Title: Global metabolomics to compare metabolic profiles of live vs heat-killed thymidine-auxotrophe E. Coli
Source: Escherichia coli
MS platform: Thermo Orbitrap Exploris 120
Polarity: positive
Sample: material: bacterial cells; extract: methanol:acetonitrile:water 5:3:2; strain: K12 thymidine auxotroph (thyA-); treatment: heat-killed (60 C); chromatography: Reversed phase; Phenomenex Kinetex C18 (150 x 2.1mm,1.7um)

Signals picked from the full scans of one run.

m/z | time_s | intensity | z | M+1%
70.013 | 2 | 2.5e5 | - | -
68.993 | 3 | 1.4e5 | - | -
172.956 | 3 | 1.6e5 | - | -
184.986 | 4 | 2.2e5 | - | -
101.012 | 4 | 3.5e4 | - | -
111.020 | 5 | 9.4e5 | - | -
112.520 | 5 | 4.0e4 | - | -
154.990 | 6 | 3.8e5 | - | -
181.996 | 6 | 7.5e4 | - | -
68.994 | 6 | 1.3e5 | - | -
184.986 | 7 | 2.5e5 | - | -
98.514 | 7 | 5.5e4 | - | -
70.013 | 8 | 2.8e5 | - | -
89.008 | 8 | 1.0e5 | - | -
181.996 | 8 | 7.6e4 | - | -
101.011 | 8 | 4.1e4 | - | -
98.014 | 9 | 1.9e5 | - | -
181.996 | 9 | 8.4e4 | - | -
90.507 | 9 | 4.0e5 | - | -
68.994 | 10 | 1.2e5 | - | -
112.520 | 10 | 4.2e4 | - | -
102.034 | 10 | 4.3e5 | - | -
186.956 | 10 | 3.9e5 | - | -
112.018 | 10 | 5.3e5 | - | -
119.528 | 11 | 7.3e4 | - | -
181.996 | 11 | 5.9e4 | - | -
101.012 | 11 | 5.2e4 | - | -
102.034 | 12 | 4.4e5 | - | -
99.531 | 12 | 2.6e5 | - | -
111.522 | 12 | 1.3e5 | - | -
112.520 | 12 | 5.9e4 | - | -
115.075 | 12 | 3.5e4 | - | -
159.969 | 13 | 3.9e5 | - | -
131.974 | 13 | 1.9e5 | - | -
176.972 | 13 | 3.2e5 | - | -
91.505 | 13 | 1.7e5 | - | -
100.510 | 14 | 7.8e5 | - | -
117.960 | 14 | 4.8e4 | - | -
112.519 | 14 | 3.9e4 | - | -
77.999 | 14 | 2.4e5 | - | -
303.884 | 14 | 8.1e4 | - | -
101.012 | 14 | 4.7e4 | - | -
181.996 | 15 | 7.6e4 | - | -
184.986 | 15 | 3.2e5 | - | -
141.959 | 15 | 8.6e5 | - | -
149.956 | 15 | 8.4e4 | - | -
143.959 | 15 | 6.2e4 | - | -
159.969 | 16 | 4.1e5 | - | -
176.972 | 16 | 3.5e5 | - | -
172.956 | 16 | 1.3e5 | - | -
68.993 | 16 | 1.1e5 | - | -
108.518 | 16 | 9.1e4 | - | -
119.528 | 16 | 6.4e4 | - | -
101.012 | 16 | 5.1e4 | - | -
102.034 | 16 | 4.1e5 | - | -
131.974 | 17 | 2.0e5 | - | -
186.956 | 17 | 5.1e5 | 1 | 4
77.999 | 17 | 2.2e5 | - | -
154.990 | 17 | 3.8e5 | - | -
176.972 | 18 | 3.5e5 | - | -
131.974 | 18 | 2.1e5 | - | -
120.536 | 18 | 6.5e4 | - | -
78.999 | 18 | 5.6e4 | - | -
275.889 | 18 | 4.8e4 | - | -
141.959 | 18 | 8.6e5 | - | -
186.956 | 18 | 5.1e5 | 1 | 6
82.537 | 19 | 5.7e5 | - | -
101.012 | 19 | 4.3e4 | - | -
185.985 | 19 | 3.7e4 | - | -
176.972 | 19 | 3.7e5 | - | -
68.993 | 19 | 1.2e5 | - | -
181.996 | 20 | 6.9e4 | - | -
259.894 | 20 | 3.3e4 | - | -
73.532 | 20 | 1.2e5 | - | -
154.990 | 20 | 3.6e5 | - | -
112.520 | 20 | 5.0e4 | - | -
282.910 | 21 | 6.7e4 | - | -
159.969 | 21 | 4.4e5 | 1 | 4
141.959 | 21 | 8.8e5 | - | -
82.537 | 21 | 5.9e5 | - | -
201.008 | 21 | 4.0e5 | - | -
82.022 | 21 | 4.0e4 | - | -
131.974 | 22 | 1.9e5 | - | -
236.939 | 22 | 5.2e4 | - | -
101.012 | 22 | 5.1e4 | - | -
241.884 | 22 | 4.0e4 | - | -
148.977 | 22 | 1.6e5 | - | -
154.990 | 23 | 3.9e5 | - | -
77.999 | 23 | 2.2e5 | - | -
219.019 | 23 | 7.0e4 | - | -
81.521 | 23 | 7.4e5 | - | -
159.969 | 23 | 4.3e5 | - | -
91.505 | 24 | 1.2e5 | - | -
155.003 | 24 | 7.8e4 | - | -
68.993 | 24 | 1.0e5 | - | -
185.985 | 24 | 3.8e4 | - | -
176.972 | 25 | 3.8e5 | - | -
112.520 | 25 | 3.3e4 | - | -
141.114 | 25 | 6.1e5 | - | -
176.972 | 26 | 3.8e5 | - | -
159.965 | 26 | 5.3e4 | - | -
128.951 | 27 | 1.3e5 | - | -
70.013 | 27 | 3.2e5 | - | -
83.038 | 27 | 5.0e4 | - | -
159.969 | 28 | 4.1e5 | - | -
81.521 | 28 | 7.0e5 | - | -
182.985 | 28 | 9.2e5 | - | -
184.961 | 29 | 4.4e4 | - | -
181.996 | 29 | 7.4e4 | - | -
99.531 | 29 | 2.8e5 | - | -
77.999 | 29 | 1.8e5 | - | -
204.967 | 29 | 9.2e4 | - | -
81.521 | 30 | 7.0e5 | - | -
82.537 | 30 | 6.2e5 | - | -
186.956 | 30 | 5.4e5 | - | -
131.974 | 30 | 1.9e5 | - | -
70.013 | 30 | 3.2e5 | - | -
158.003 | 30 | 2.8e5 | - | -
68.993 | 30 | 1.0e5 | - | -
156.966 | 30 | 9.7e4 | - | -
101.012 | 30 | 4.0e4 | - | -
182.985 | 30 | 9.4e5 | - | -
102.034 | 30 | 4.2e5 | - | -
176.972 | 30 | 4.0e5 | - | -
146.961 | 30 | 4.4e4 | - | -
242.035 | 31 | 3.9e4 | - | -
81.521 | 31 | 7.3e5 | - | -
131.974 | 32 | 1.9e5 | - | -
112.520 | 32 | 3.9e4 | - | -
154.990 | 32 | 3.7e5 | - | -
83.038 | 32 | 6.4e4 | - | -
100.011 | 32 | 5.9e5 | 1 | 8
130.967 | 32 | 1.6e5 | - | -
109.515 | 32 | 3.6e4 | - | -
186.956 | 33 | 5.5e5 | - | -
112.018 | 33 | 5.1e5 | - | -
159.969 | 33 | 3.9e5 | - | -
90.507 | 33 | 3.8e5 | - | -
184.986 | 33 | 3.1e5 | - | -
111.519 | 33 | 2.4e5 | - | -
91.505 | 33 | 1.4e5 | - | -
91.006 | 33 | 1.4e5 | 1 | 7
185.983 | 33 | 1.1e5 | - | -
144.957 | 33 | 4.7e4 | - | -
157.989 | 33 | 3.5e4 | - | -
116.962 | 33 | 3.4e4 | - | -
141.114 | 33 | 6.3e5 | - | -
112.018 | 33 | 4.4e5 | - | -
77.999 | 33 | 1.8e5 | - | -
82.022 | 33 | 3.7e4 | - | -
81.521 | 33 | 7.5e5 | - | -
99.531 | 33 | 2.7e5 | - | -
112.520 | 33 | 4.8e4 | - | -
98.514 | 34 | 4.2e4 | - | -
153.133 | 34 | 7.0e4 | - | -
147.113 | 34 | 4.2e4 | - | -
245.186 | 34 | 3.4e4 | - | -
162.907 | 34 | 5.4e4 | - | -
188.176 | 34 | 7.1e4 | - | -
553.854 | 34 | 5.0e4 | - | -
600.882 | 35 | 7.9e5 | - | -
872.832 | 35 | 7.2e5 | 1 | 14
710.851 | 35 | 6.3e5 | 1 | 11
676.857 | 35 | 5.6e5 | 1 | 19
940.820 | 35 | 4.7e5 | 1 | 19
771.353 | 35 | 3.5e5 | 2 | 129
669.372 | 35 | 3.3e5 | 2 | 41
737.359 | 35 | 3.2e5 | 2 | 48
425.215 | 35 | 2.7e5 | 1 | 16
805.346 | 35 | 2.6e5 | 2 | 49
78.096 | 35 | 2.5e5 | - | -
635.378 | 35 | 2.3e5 | - | -
873.334 | 35 | 2.1e5 | - | -
85.651 | 35 | 1.9e5 | - | -
745.346 | 35 | 1.7e5 | 2 | 73
677.359 | 35 | 1.5e5 | 2 | 70
644.832 | 35 | 1.5e5 | - | -
712.819 | 35 | 1.4e5 | 1 | 21
93.205 | 35 | 1.3e5 | - | -
741.835 | 35 | 1.1e5 | 1 | 28
780.806 | 35 | 1.1e5 | - | -
881.321 | 35 | 1.0e5 | - | -
356.909 | 35 | 9.9e4 | - | -
424.897 | 35 | 9.8e4 | - | -
775.829 | 35 | 9.0e4 | - | -
707.842 | 35 | 8.7e4 | 1 | 49
843.816 | 35 | 7.5e4 | 1 | 66
731.844 | 35 | 7.3e4 | - | -
848.795 | 35 | 7.1e4 | - | -
301.075 | 35 | 7.0e4 | - | -
809.822 | 35 | 6.8e4 | 1 | 54
175.119 | 35 | 6.7e4 | - | -
663.856 | 35 | 6.5e4 | - | -
374.882 | 35 | 6.4e4 | - | -
574.876 | 35 | 6.3e4 | - | -
308.890 | 35 | 6.3e4 | - | -
629.862 | 35 | 5.9e4 | - | -
361.890 | 35 | 5.7e4 | - | -
783.814 | 35 | 5.7e4 | - | -
877.809 | 35 | 5.7e4 | 1 | 51
510.857 | 35 | 5.6e4 | - | -
764.835 | 35 | 5.6e4 | - | -
540.890 | 35 | 5.6e4 | - | -
733.848 | 35 | 5.1e4 | - | -
851.802 | 35 | 5.0e4 | - | -
646.833 | 35 | 4.8e4 | - | -
472.902 | 35 | 4.8e4 | - | -
833.824 | 35 | 4.7e4 | - | -
615.829 | 35 | 4.7e4 | - | -
867.818 | 35 | 4.2e4 | - | -
817.809 | 35 | 3.9e4 | - | -
832.823 | 35 | 3.7e4 | - | -
524.827 | 35 | 3.6e4 | - | -
378.900 | 35 | 9.3e5 | 1 | 6
514.875 | 35 | 6.8e5 | 1 | 7
744.845 | 35 | 5.8e5 | 1 | 21
582.863 | 35 | 5.5e5 | 1 | 8
718.838 | 35 | 5.5e5 | 1 | 10
650.850 | 35 | 5.3e5 | 1 | 9
310.913 | 35 | 5.3e5 | - | -
778.838 | 35 | 5.2e5 | 1 | 17
974.814 | 35 | 4.8e5 | - | -
786.825 | 35 | 4.6e5 | 1 | 12
846.825 | 35 | 4.3e5 | 1 | 23
642.863 | 35 | 4.2e5 | - | -
854.812 | 35 | 4.0e5 | 1 | 13
812.832 | 35 | 3.9e5 | 1 | 20
174.938 | 35 | 3.8e5 | - | -
880.819 | 35 | 3.7e5 | - | -
703.365 | 35 | 3.5e5 | - | -
440.869 | 35 | 3.0e5 | - | -
914.813 | 35 | 2.9e5 | - | -
70.542 | 35 | 2.8e5 | - | -
372.882 | 35 | 2.7e5 | - | -
839.340 | 35 | 2.7e5 | 2 | 133
608.869 | 35 | 2.3e5 | - | -
508.857 | 35 | 2.2e5 | - | -
140.068 | 35 | 2.1e5 | - | -
106.951 | 35 | 2.1e5 | - | -
922.800 | 35 | 2.0e5 | - | -
948.807 | 35 | 2.0e5 | - | -
236.907 | 35 | 2.0e5 | - | -
907.328 | 35 | 1.8e5 | 2 | 136
576.844 | 35 | 1.7e5 | 1 | 17
941.322 | 35 | 1.7e5 | - | -
711.352 | 35 | 1.7e5 | - | -
752.831 | 35 | 1.6e5 | - | -
601.384 | 35 | 1.5e5 | - | -
779.340 | 35 | 1.5e5 | 2 | 60
684.844 | 35 | 1.4e5 | - | -
306.895 | 35 | 1.4e5 | - | -
275.892 | 35 | 1.4e5 | - | -
949.308 | 35 | 8.9e4 | - | -
847.327 | 35 | 8.9e4 | 2 | 109
915.315 | 35 | 8.8e4 | - | -
492.884 | 35 | 8.7e4 | - | -
442.870 | 35 | 8.6e4 | - | -
765.837 | 35 | 8.6e4 | - | -
365.193 | 35 | 8.1e4 | - | -
749.821 | 35 | 8.1e4 | - | -
820.819 | 35 | 8.1e4 | - | -
560.872 | 35 | 8.0e4 | - | -
643.365 | 35 | 7.4e4 | - | -
411.866 | 35 | 7.3e4 | - | -
160.968 | 35 | 7.2e4 | - | -
673.848 | 35 | 7.2e4 | - | -
799.831 | 35 | 7.1e4 | - | -
956.794 | 35 | 7.0e4 | - | -
911.805 | 35 | 6.8e4 | - | -
185.115 | 35 | 6.7e4 | - | -
696.847 | 35 | 6.6e4 | - | -
258.899 | 35 | 6.4e4 | - | -
767.841 | 35 | 6.4e4 | - | -
479.854 | 35 | 6.4e4 | - | -
697.850 | 35 | 6.3e4 | - | -
595.868 | 35 | 6.1e4 | - | -
621.842 | 35 | 6.0e4 | - | -
168.919 | 35 | 5.8e4 | - | -
417.879 | 35 | 5.8e4 | - | -
715.827 | 35 | 5.8e4 | - | -
782.807 | 35 | 5.3e4 | - | -
122.058 | 35 | 4.7e4 | - | -
305.245 | 35 | 4.6e4 | - | -
209.946 | 35 | 4.4e4 | - | -
547.842 | 35 | 4.2e4 | - | -
122.925 | 35 | 4.2e4 | - | -
896.797 | 35 | 4.2e4 | - | -
945.797 | 35 | 4.2e4 | - | -
665.861 | 35 | 4.2e4 | - | -
901.812 | 35 | 4.0e4 | - | -
345.897 | 35 | 3.8e4 | - | -
277.214 | 35 | 3.7e4 | - | -
850.795 | 35 | 3.4e4 | - | -
304.894 | 35 | 5.5e5 | - | -
288.922 | 35 | 2.4e5 | - | -
253.910 | 35 | 2.3e5 | - | -
156.042 | 35 | 1.8e5 | - | -
220.935 | 35 | 1.5e5 | - | -
225.915 | 35 | 1.4e5 | - | -
349.892 | 35 | 1.0e5 | - | -
74.096 | 35 | 8.8e4 | - | -
69.045 | 35 | 8.6e4 | - | -
238.907 | 35 | 7.5e4 | - | -
628.859 | 35 | 7.2e4 | - | -
277.910 | 35 | 7.0e4 | - | -
281.904 | 35 | 7.0e4 | - | -
272.944 | 35 | 6.7e4 | - | -
389.884 | 35 | 6.7e4 | - | -
173.078 | 35 | 6.6e4 | - | -
828.810 | 35 | 5.8e4 | - | -
916.782 | 35 | 5.4e4 | - | -
152.947 | 35 | 5.4e4 | - | -
82.065 | 35 | 5.2e4 | - | -
525.860 | 35 | 5.1e4 | - | -
129.052 | 35 | 5.1e4 | - | -
193.131 | 35 | 4.9e4 | - | -
196.961 | 35 | 4.8e4 | - | -
413.885 | 35 | 4.5e4 | - | -
757.816 | 35 | 4.5e4 | - | -
312.911 | 35 | 4.5e4 | - | -
485.867 | 35 | 4.4e4 | - | -
252.876 | 35 | 4.2e4 | - | -
317.902 | 35 | 4.0e4 | - | -
592.815 | 35 | 3.9e4 | - | -
388.851 | 35 | 3.9e4 | - | -
76.039 | 35 | 3.7e4 | - | -
730.341 | 35 | 3.6e4 | - | -
544.894 | 35 | 3.6e4 | - | -
681.834 | 35 | 3.5e4 | - | -
340.932 | 35 | 3.3e4 | - | -
87.081 | 36 | 1.6e5 | - | -
80.049 | 36 | 1.2e5 | - | -
184.889 | 36 | 6.7e4 | - | -
441.188 | 36 | 5.6e4 | - | -
90.008 | 36 | 5.2e4 | - | -
83.086 | 36 | 3.5e4 | - | -
216.923 | 36 | 6.5e5 | - | -
159.969 | 36 | 2.6e5 | - | -
420.885 | 36 | 2.4e5 | - | -
176.972 | 36 | 2.3e5 | - | -
352.898 | 36 | 2.0e5 | - | -
556.860 | 36 | 1.9e5 | - | -
488.872 | 36 | 1.9e5 | - | -
624.848 | 36 | 1.2e5 | - | -
692.835 | 36 | 1.2e5 | - | -
148.977 | 36 | 9.6e4 | - | -
284.910 | 36 | 9.3e4 | - | -
422.882 | 36 | 8.7e4 | - | -
490.870 | 36 | 6.9e4 | - | -
354.895 | 36 | 6.3e4 | - | -
558.857 | 36 | 5.4e4 | - | -
218.920 | 36 | 2.4e5 | - | -
80.948 | 36 | 5.1e5 | - | -
150.113 | 36 | 3.6e5 | - | -
148.060 | 36 | 1.8e5 | - | -
206.894 | 36 | 1.6e5 | - | -
82.945 | 36 | 1.4e5 | - | -
432.694 | 36 | 1.1e5 | - | -
208.891 | 36 | 1.1e5 | - | -
488.655 | 36 | 7.6e4 | - | -
490.652 | 36 | 7.0e4 | - | -
96.922 | 36 | 4.8e4 | - | -
428.700 | 36 | 4.8e4 | - | -
492.649 | 36 | 4.3e4 | - | -
256.821 | 37 | 4.1e5 | - | -
222.889 | 37 | 3.6e5 | - | -
254.824 | 37 | 3.0e5 | - | -
280.847 | 37 | 2.2e5 | - | -
314.779 | 37 | 2.1e5 | - | -
198.862 | 37 | 1.8e5 | - | -
196.865 | 37 | 1.8e5 | - | -
258.818 | 37 | 1.7e5 | - | -
138.907 | 37 | 1.7e5 | - | -
372.738 | 37 | 1.6e5 | - | -
282.844 | 37 | 1.5e5 | - | -
316.776 | 37 | 1.3e5 | - | -
374.735 | 37 | 1.2e5 | - | -
312.782 | 37 | 1.2e5 | - | -
224.886 | 37 | 1.2e5 | - | -
338.806 | 37 | 1.1e5 | - | -
140.904 | 37 | 1.1e5 | - | -
180.904 | 37 | 1.1e5 | - | -
398.762 | 37 | 1.1e5 | - | -
340.803 | 37 | 1.0e5 | - | -
430.697 | 37 | 1.0e5 | - | -
258.865 | 37 | 7.6e4 | - | -
456.720 | 37 | 7.5e4 | - | -
370.741 | 37 | 7.4e4 | - | -
396.764 | 37 | 7.1e4 | - | -
434.691 | 37 | 6.9e4 | - | -
458.717 | 37 | 6.1e4 | - | -
260.862 | 37 | 5.2e4 | - | -
200.859 | 37 | 4.9e4 | - | -
454.723 | 37 | 4.8e4 | - | -
192.024 | 37 | 4.6e4 | - | -
318.773 | 37 | 4.4e4 | - | -
166.107 | 37 | 4.2e4 | - | -
324.735 | 37 | 4.0e4 | - | -
516.676 | 37 | 3.9e4 | - | -
158.922 | 37 | 3.7e4 | - | -
